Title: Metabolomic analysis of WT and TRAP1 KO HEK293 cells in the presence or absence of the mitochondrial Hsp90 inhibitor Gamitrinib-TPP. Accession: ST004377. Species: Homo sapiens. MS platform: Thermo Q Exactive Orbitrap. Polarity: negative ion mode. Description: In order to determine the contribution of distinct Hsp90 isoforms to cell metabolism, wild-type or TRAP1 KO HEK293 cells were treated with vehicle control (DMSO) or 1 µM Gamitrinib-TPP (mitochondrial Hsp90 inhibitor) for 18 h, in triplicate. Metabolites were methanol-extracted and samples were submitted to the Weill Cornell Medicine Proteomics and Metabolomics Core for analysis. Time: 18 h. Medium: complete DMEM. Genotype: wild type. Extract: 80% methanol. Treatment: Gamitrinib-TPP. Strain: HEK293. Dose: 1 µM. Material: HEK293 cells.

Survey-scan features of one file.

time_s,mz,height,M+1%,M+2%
191,101.981,7.1e4,-,-
191,152.978,6.5e4,-,-
191,233.041,4.4e4,-,-
191,149.061,3.7e4,-,-
193,182.046,5.8e4,-,-
193,103.977,4.0e4,-,-
194,163.040,6.7e4,-,-
194,113.018,6.4e4,-,-
197,112.955,6.3e4,-,-
198,286.917,3.1e4,-,-
199,356.104,2.3e5,16,-
199,165.979,4.3e4,-,-
199,149.061,4.3e4,-,-
199,155.010,3.3e4,-,-
201,91.030,8.0e4,-,-
201,187.014,3.7e4,-,-
202,211.059,1.5e5,-,-
202,129.061,5.4e4,-,-
202,141.023,4.3e4,-,-
203,296.082,8.1e4,-,-
203,332.059,5.0e4,-,-
203,129.060,4.3e4,-,-
206,129.051,5.6e4,-,-
206,293.062,2.8e4,-,-
211,131.060,4.9e4,-,-
214,149.061,4.5e4,-,-
214,129.052,4.1e4,-,-
223,119.947,1.3e5,-,-
223,141.012,4.7e4,-,-
223,130.041,2.7e4,-,-
225,317.099,4.2e4,-,-
225,98.967,3.3e4,-,-
226,149.061,3.8e4,-,-
227,141.024,4.6e4,-,-
227,155.010,3.1e4,-,-
233,91.030,8.3e4,-,-
234,125.036,2.3e5,-,-
234,159.066,1.3e5,-,-
235,149.061,3.1e4,-,-
235,130.041,2.9e4,-,-
